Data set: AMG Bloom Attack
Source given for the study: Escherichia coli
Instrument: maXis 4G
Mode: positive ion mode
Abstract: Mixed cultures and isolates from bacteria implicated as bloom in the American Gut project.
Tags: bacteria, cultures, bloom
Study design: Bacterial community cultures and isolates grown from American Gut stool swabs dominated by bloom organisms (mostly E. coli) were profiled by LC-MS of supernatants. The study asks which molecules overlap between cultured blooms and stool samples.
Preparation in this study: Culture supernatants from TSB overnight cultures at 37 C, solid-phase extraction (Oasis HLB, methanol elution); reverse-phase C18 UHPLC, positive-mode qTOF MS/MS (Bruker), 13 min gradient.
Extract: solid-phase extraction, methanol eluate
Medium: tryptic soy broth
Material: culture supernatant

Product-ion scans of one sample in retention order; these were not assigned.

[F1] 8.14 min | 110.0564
m/z 110.0567  100, 105.9998  57, 96.9972  35, 87.9938  21, 97.9937  10, 95.0503  7, 96.9678  3.

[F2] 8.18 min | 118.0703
m/z 118.0687  100, 113.0005  18, 77.9315  12, 112.9384  9.

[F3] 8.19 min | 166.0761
m/z 166.0746  100, 124.0695  94, 107.0436  14, 148.0725  9, 138.1022  7, 125.0483  6, 83.0487  6, 125.0763  6, 84.0344  5, 120.0624  5, 123.0735  5, 123.0617  4, 150.0311  3, 152.0098  3.

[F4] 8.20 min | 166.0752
m/z 166.0756  100, 124.0699  63, 148.0665  15, 84.0322  10, 122.0709  7, 149.0481  4, 125.0527  4, 83.0491  3, 93.0568  3, 125.0726  3, 107.0385  2, 150.0376  2, 99.0411  2, 120.0605  2, 95.0726  1.

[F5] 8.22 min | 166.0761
m/z 124.0704  100, 166.0775  90, 148.0627  17, 125.0736  13, 125.0547  11, 149.0654  8, 136.0882  5, 147.0621  5, 103.0404  5, 83.0475  5, 143.9590  5, 107.0500  4, 84.0336  4, 107.0318  4, 81.0327  4, 119.0603  4, 135.9541  3, 151.0642  3.

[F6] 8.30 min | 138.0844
m/z 138.0861  100, 121.0511  32, 107.0661  15, 126.0037  15, 95.0449  14, 96.0687  12, 116.9510  11, 115.9513  10, 80.9308  9, 111.0429  9, 119.0531  5.

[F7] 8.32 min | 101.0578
m/z 101.0578  100, 98.4934  12, 97.5018  6.

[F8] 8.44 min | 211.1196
m/z 211.1180  100, 86.0847  18, 154.0633  11, 94.0508  9, 115.0995  9, 119.0424  8, 152.0523  8, 151.0487  7, 150.0839  7, 194.0392  7, 98.0475  7, 99.0819  6, 168.0238  6.

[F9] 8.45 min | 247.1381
m/z 124.0727  100, 107.9543  11, 206.1179  11, 148.0801  9, 125.0713  9, 165.0918  8, 181.9557  7, 207.1223  5, 177.0943  4, 185.8729  4, 140.0322  3, 151.0791  3, 160.0792  3, 194.9709  3, 90.9646  3, 97.0927  3, 120.0411  3, 188.0641  3.

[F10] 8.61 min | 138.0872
m/z 138.0888  100, 96.0637  21, 121.0641  16, 133.9586  15, 109.0628  13, 122.0693  11.

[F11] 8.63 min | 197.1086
m/z 197.1079  100, 154.0551  16, 98.0495  12, 83.0760  12, 80.9435  11, 141.1266  11, 95.0749  10, 127.0454  10, 136.0724  9, 170.1180  9, 180.0929  8.

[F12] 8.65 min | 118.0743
m/z 118.0727  100, 76.9230  12, 112.9372  9.

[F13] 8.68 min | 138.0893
m/z 138.0886  100, 121.0556  15, 80.9485  10, 122.0665  9, 96.9120  6.

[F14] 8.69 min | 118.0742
m/z 118.0743  100, 117.9494  10, 118.2339  9, 117.0468  6.

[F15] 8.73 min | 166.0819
m/z 166.0820  100, 124.0742  75, 125.0587  16, 149.0532  9, 83.0517  7, 148.0766  5, 149.0790  5, 115.9561  4, 82.0579  4, 124.0350  4, 126.0513  3, 127.0520  3, 138.0555  3, 95.0500  3, 126.0825  3, 135.0813  2, 84.0368  2, 124.1241  2.

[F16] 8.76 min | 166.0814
m/z 166.0828  100, 124.0754  73, 148.0728  19, 125.0721  18, 107.0532  7, 120.0689  5, 150.0889  5, 138.0886  4, 97.0698  4, 85.0361  3, 83.0372  3, 121.0713  3, 83.0510  3, 81.0329  3, 123.0848  3, 138.0495  3, 137.0896  2, 108.0364  2.

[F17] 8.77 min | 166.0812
m/z 166.0822  100, 124.0762  97, 148.0726  10, 125.0591  7, 125.0712  6, 84.0380  6, 80.9461  4, 150.0910  4, 107.0546  3, 125.0880  3, 120.0537  3, 151.0330  3, 81.0322  2, 137.0672  2, 149.0579  2, 149.0909  2, 121.0642  2, 138.0740  2.

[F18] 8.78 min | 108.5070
m/z 97.0015  100, 107.0001  86.

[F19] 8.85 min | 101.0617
m/z 101.0614  100, 97.5071  14, 88.9943  9, 99.2673  6, 97.9966  4.

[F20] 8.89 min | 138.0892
m/z 138.0915  100, 121.0673  21, 110.0767  12, 122.0710  11, 80.9408  11, 97.0725  9, 98.0749  8, 81.0621  7, 96.0470  7, 92.0346  7, 123.0643  4.

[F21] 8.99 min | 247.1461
m/z 124.0760  100, 80.9411  21, 125.0789  10, 165.1000  5, 181.9622  4, 107.0550  4, 207.1068  3, 161.0778  3, 145.9618  3, 189.0931  3, 117.0725  3, 206.0590  3, 175.9565  3, 206.1169  3, 122.0599  3, 165.9913  2, 166.0345  2, 173.0920  2.

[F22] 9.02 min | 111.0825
m/z 97.0008  100, 111.0827  99, 106.0054  27, 87.9993  18, 86.9974  9, 92.0398  7, 88.9944  6, 97.9948  5.

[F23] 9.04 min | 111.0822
m/z 111.0831  100, 97.0001  38, 106.0061  33, 87.9972  24, 98.0004  14, 92.9955  5, 107.0040  5, 84.9849  4.

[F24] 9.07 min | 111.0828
m/z 111.0833  100, 97.0020  45, 106.0078  23, 87.9970  17, 78.9938  12, 109.0165  9, 97.9973  8, 94.0229  5, 100.0006  5, 83.0549  3.

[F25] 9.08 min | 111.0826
m/z 111.0813  100, 106.0063  70, 97.0023  59, 87.9971  28, 98.0020  6, 99.0074  6, 88.9947  5, 100.0067  5.

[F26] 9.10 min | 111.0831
m/z 111.0821  100, 106.0076  60, 97.0025  49, 87.9964  33, 98.9976  9, 88.9902  9, 107.0087  9, 96.0642  8, 97.9989  5.

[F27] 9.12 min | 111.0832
m/z 111.0831  100, 106.0068  25, 87.9950  17, 97.0030  13, 107.0049  13, 88.9979  13, 93.0414  9, 106.1084  8, 98.0012  5, 90.0717  3, 97.0602  3.

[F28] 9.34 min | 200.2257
m/z 200.2253  100, 118.0411  10, 123.0759  9, 128.1349  8, 134.0656  7, 82.9385  7, 97.0334  7, 138.9753  7, 183.0666  7, 158.9533  7, 176.9978  6.

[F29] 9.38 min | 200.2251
m/z 200.2251  100, 183.0824  11, 80.9418  6, 157.0770  6, 197.1177  6, 156.9768  6, 150.9906  5, 173.0969  5, 160.0747  5, 163.9747  5, 158.0740  3.

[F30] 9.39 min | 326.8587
m/z 90.9709  100, 158.9567  22, 281.8818  16, 174.1020  16, 261.8733  13, 160.0883  13, 243.8658  10, 267.1100  9, 169.9832  9, 99.0471  8, 98.0979  8, 186.2118  8, 192.0582  7, 209.0969  7, 325.0325  7, 101.0661  7, 139.1458  7, 161.0519  7.

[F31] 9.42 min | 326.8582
m/z 90.9717  100, 158.9552  43, 233.8925  20, 89.8894  15, 80.9435  14, 284.0097  12, 104.0193  11, 118.0557  11, 158.0411  11, 230.8504  9, 181.0862  9, 102.0484  9, 208.9010  8, 209.0138  8, 139.1202  7, 243.8690  7, 256.9730  7, 273.1395  7.

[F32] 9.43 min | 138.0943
m/z 138.0913  100, 121.0580  16, 135.1766  13, 122.0622  8, 121.0313  7, 98.0536  6, 80.9408  5, 119.0429  5.

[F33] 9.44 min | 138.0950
m/z 138.0957  100, 123.0802  11, 121.0556  8, 109.0729  8, 123.0578  5.

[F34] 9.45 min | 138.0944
m/z 138.0943  100, 121.0639  6, 122.0439  5, 98.0730  5, 123.0735  4, 112.1107  4, 109.0492  4, 95.0516  4, 122.0777  3, 84.0395  2.

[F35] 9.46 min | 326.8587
m/z 90.9706  100, 279.8909  25, 325.1213  18, 158.9611  14, 155.0731  13, 95.0402  11, 237.0832  10, 158.0865  9, 287.1296  9, 196.0601  9, 274.0840  9, 116.0653  8, 169.1113  8, 235.8847  8, 261.8893  8, 166.1107  8, 282.3057  8, 229.1497  7.

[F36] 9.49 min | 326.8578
m/z 90.9719  100, 230.8505  11, 235.1134  11, 148.9523  9, 225.0634  9, 256.8767  9, 158.9571  8, 268.1459  8, 176.9694  8, 215.8730  7, 133.9659  7, 279.1062  7, 313.0743  7, 325.1360  6, 213.1007  6, 283.1129  6, 279.8871  6, 101.0599  5.

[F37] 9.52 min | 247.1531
m/z 124.0806  100, 165.1068  17, 125.0455  13, 161.0642  11, 148.0786  11, 125.0811  10, 181.9678  10, 247.1501  10, 80.9459  9, 206.1268  9, 189.0943  9, 202.0533  9, 163.9572  8, 202.0947  8, 217.1102  8, 205.1004  7, 83.0565  7, 86.0933  7.

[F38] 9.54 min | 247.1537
m/z 124.0801  100, 148.0789  14, 206.1329  9, 80.9448  9, 107.0549  7, 125.0831  6, 83.0521  6, 181.9721  6, 207.1362  5, 124.0392  5, 165.1014  5, 141.0517  4, 80.9272  4, 189.1052  4, 161.0920  4, 189.0520  3, 204.9864  3, 126.0821  3.

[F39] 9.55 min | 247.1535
m/z 124.0807  100, 148.0800  13, 205.0944  9, 135.9648  8, 84.0301  5, 206.1349  5, 230.1416  5, 96.9183  4, 113.0905  4, 205.1473  4, 145.9550  4, 149.0887  4, 150.0946  4, 163.9576  4, 165.0920  4, 163.0879  4, 84.0623  3, 176.0754  3.

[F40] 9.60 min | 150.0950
m/z 150.0970  100, 110.0655  19, 82.9413  14, 110.0520  8, 109.0733  6.

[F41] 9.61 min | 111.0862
m/z 111.0865  100, 96.9997  11, 106.0095  10, 97.9974  7, 93.0486  4, 88.9979  4, 107.0052  4, 96.0575  3, 97.0340  2.

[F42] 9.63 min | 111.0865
m/z 111.0861  100, 87.9997  16, 98.0041  11, 97.0048  9, 106.0081  9, 97.1349  5, 93.0416  5, 109.0074  3.

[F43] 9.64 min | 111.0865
m/z 111.0848  100, 97.0026  11, 87.9973  8, 83.0589  7, 108.0068  6, 102.8774  3.

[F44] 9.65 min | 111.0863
m/z 111.0864  100, 97.0051  18, 87.9987  11, 106.0079  9, 83.9909  7, 100.0110  6, 78.9951  6, 109.0167  6, 98.0028  5, 93.0298  4.

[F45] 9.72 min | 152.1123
m/z 152.1112  100, 82.9375  18, 124.0813  15, 110.0661  13, 137.0389  11, 111.0841  9, 137.0876  9, 111.0505  9, 113.0173  9, 136.0758  7.

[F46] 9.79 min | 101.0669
m/z 101.0670  100, 101.1025  15, 101.0401  5.

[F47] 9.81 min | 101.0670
m/z 101.0679  100, 101.1028  15.

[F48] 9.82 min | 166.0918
m/z 124.0823  100, 166.0932  88, 125.0751  11, 148.0789  9, 123.0843  6, 83.0584  5, 126.0739  5, 149.0735  4, 108.0490  3, 96.0714  3, 139.0792  3, 84.0422  2, 151.1059  2, 80.9394  2, 109.0722  2, 150.1244  2, 106.8979  1, 126.0082  1.

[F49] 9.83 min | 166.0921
m/z 124.0816  100, 166.0914  64, 148.0803  5, 125.0807  5, 147.0665  4, 120.0770  4, 123.0506  4, 83.0562  3, 108.0693  3, 139.1156  3, 80.9434  3, 137.1016  3, 81.0340  2, 109.0993  2, 107.0564  2, 153.1093  2, 147.0898  2, 123.0768  1.

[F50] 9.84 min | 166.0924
m/z 166.0921  100, 124.0822  62, 125.0840  9, 125.0660  6, 148.0825  5, 84.0409  5, 109.0713  4, 149.0649  3, 123.0820  3, 150.1113  3, 83.0569  2, 138.0899  2, 140.1244  2, 121.0725  2, 126.0736  2, 110.0677  2, 149.0853  1, 81.0406  1.

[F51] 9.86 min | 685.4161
m/z 685.4152  100, 496.2522  2, 384.1408  2, 216.9215  2, 664.4390  2, 226.9462  2, 440.1553  1, 265.9661  1, 428.2955  1, 439.1922  1, 80.9457  1, 621.4107  1, 283.9546  1, 683.3932  1, 440.1949  1, 175.1310  1, 447.2743  1, 597.3048  1.

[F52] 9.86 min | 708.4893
m/z 663.4340  100, 495.2514  93, 439.1895  46, 664.4366  44, 327.0693  32, 496.2522  30, 706.4663  28, 607.3713  25, 706.1293  25, 383.1281  24, 551.3129  18, 706.7986  14, 708.4888  13, 251.0390  11, 440.1960  11, 665.4409  9, 608.3727  8, 552.3085  8.

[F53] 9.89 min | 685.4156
m/z 685.4155  100, 665.4435  1, 496.2593  1.

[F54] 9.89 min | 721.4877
m/z 685.4186  100, 686.4227  17, 663.4405  14, 495.2460  13, 439.1952  8, 607.3737  7, 496.2603  6, 664.4530  5, 383.1237  4, 327.0631  4, 328.0789  4, 608.3870  4, 664.4045  4, 251.0312  3, 551.3080  3, 440.1963  3, 704.4263  2, 107.9624  2.

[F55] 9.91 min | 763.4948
m/z 101.0678  100, 102.1242  19, 97.0728  12, 102.0710  4, 103.1276  2, 98.0712  2, 99.0922  2, 226.9445  2, 216.9091  2, 158.9583  1, 706.1329  1.

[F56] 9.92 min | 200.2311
m/z 200.2303  100, 129.0651  9, 159.0721  9, 157.1757  8, 147.0860  7, 184.0836  7, 186.0639  7, 80.9508  6, 82.0634  6, 186.0838  5, 86.0335  4.

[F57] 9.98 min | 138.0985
m/z 138.0983  100, 121.0718  6, 122.0751  6, 83.0593  6, 99.0895  5, 135.0903  5, 80.0475  4, 97.0715  4, 122.0565  3.

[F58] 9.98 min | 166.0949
m/z 124.0823  100, 166.0936  75, 125.0798  60, 148.0821  52, 107.0569  32, 109.0700  17, 149.0770  9, 83.0593  6, 123.0872  6, 110.0566  6, 120.0827  6, 84.0712  5, 138.0914  5, 124.1062  5, 137.1073  5, 139.0933  5, 80.0491  5, 84.0429  5.

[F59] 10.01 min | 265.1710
m/z 206.1351  100, 207.1196  100, 165.1091  70, 148.0823  43, 265.1678  16, 166.0927  14, 124.0797  14, 125.0874  8, 149.0874  7, 208.1225  7, 107.0600  5, 83.0535  5, 125.0684  4, 142.0923  4, 165.0840  3, 208.0858  3, 182.0823  3, 252.1242  3.

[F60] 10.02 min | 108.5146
m/z 97.0080  100, 106.0098  55, 86.9998  27, 88.0016  21, 77.9968  15, 74.9367  11, 96.0074  11.

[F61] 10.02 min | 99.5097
m/z 97.0069  100, 88.0023  61, 98.0053  32, 83.9958  5, 88.9997  5, 78.9984  4, 93.0011  4, 97.0652  3, 87.0002  2, 97.1290  2, 89.9988  2, 74.9352  2.

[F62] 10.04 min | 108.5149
m/z 96.0071  100, 87.0020  91, 106.0117  28, 97.0063  27, 88.0028  12, 95.0108  12, 105.0139  11, 97.0272  8, 98.0111  8, 77.9945  7, 104.0149  4, 82.9961  3, 94.0111  3, 79.0019  3, 86.0067  3, 88.0262  2, 98.9964  2, 93.9527  2.

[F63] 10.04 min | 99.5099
m/z 97.0075  100, 88.0017  51, 96.0071  18, 98.0049  14, 97.0305  6, 87.0026  6, 78.9961  5, 86.9249  2, 97.1043  2, 83.9953  2, 96.9570  2, 87.8801  2, 88.9452  2.

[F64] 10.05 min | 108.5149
m/z 96.0071  100, 87.0021  85, 77.9980  8, 97.0072  8, 86.0045  6, 97.0275  5, 95.0111  3, 98.0051  3, 97.9505  2, 99.0086  2, 105.0108  2, 106.0098  2, 89.0120  2, 76.9993  2, 89.9597  1, 91.0016  1, 107.0138  1, 95.9847  1.

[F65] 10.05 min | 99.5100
m/z 97.0070  100, 87.0023  43, 88.0019  35, 96.0067  28, 98.0049  11, 89.0037  6, 90.9437  5, 78.9945  4, 79.9918  3, 74.9339  3, 90.0013  3, 91.9392  2.

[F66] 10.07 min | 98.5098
m/z 87.0020  100, 96.0069  78, 97.0082  34, 77.9993  8, 88.0036  8, 86.0053  3, 78.9960  3, 88.0215  2, 87.1246  2, 96.0836  2, 90.1269  2, 88.9994  2, 88.9513  1.

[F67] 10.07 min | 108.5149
m/z 87.0020  100, 96.0068  93, 86.0044  16, 77.9973  12, 105.0118  11, 95.0082  7, 106.0126  4, 90.9531  3, 99.0022  3, 106.0310  3, 94.9944  2, 82.9999  2, 98.0127  2, 97.0233  2, 88.0203  2, 97.0092  2.

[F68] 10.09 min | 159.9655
m/z 159.9638  100, 90.9447  44, 146.9571  43, 135.9402  34, 107.9481  24, 131.9704  24, 115.9792  20, 149.9812  20, 147.9663  18, 89.9622  16, 118.9365  15, 116.9684  14, 117.9586  14, 117.9663  13, 133.9501  13, 153.9530  13, 128.9448  13, 140.9501  13.

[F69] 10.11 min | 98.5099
m/z 87.0023  100, 96.0072  96, 97.0076  8, 90.9467  4, 95.0094  3, 86.0035  2, 77.9974  2, 87.1246  1, 89.9602  1, 89.0990  1.

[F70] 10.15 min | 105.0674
m/z 105.0673  100, 103.0503  17, 79.0533  15, 99.0228  11, 90.0181  8, 99.0024  7, 81.0129  3.

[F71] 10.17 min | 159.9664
m/z 128.9484  100, 131.9726  81, 159.9674  60, 153.9555  48, 149.9850  45, 113.9619  41, 90.9458  40, 146.9591  31, 141.9569  26, 101.9626  25, 89.9626  20, 107.9480  19, 125.9550  18, 148.9630  17, 117.9568  15, 100.9398  15, 135.9425  15, 108.9516  12.

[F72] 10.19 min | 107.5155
m/z 95.0090  100, 86.0046  99, 87.0036  96, 96.0083  51, 98.0121  15, 90.9543  15, 100.9402  11, 97.0115  11, 104.0157  11, 98.9378  7, 76.9988  6.

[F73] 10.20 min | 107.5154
m/z 86.0054  100, 95.0097  93, 96.0067  49, 87.0018  42, 104.0154  18, 77.9979  17, 105.0118  12, 88.9299  8, 74.9966  8, 89.9353  4.

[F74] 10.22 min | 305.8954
m/z 253.8766  100, 282.8811  77, 226.8899  54, 180.8845  44, 254.8832  30, 264.8744  28, 190.8729  23, 240.8666  22, 179.8752  21, 208.8776  20, 197.8883  19, 283.8818  19, 202.8703  17, 281.8895  17, 215.8997  16, 255.8824  15, 193.8576  15, 262.8704  14.
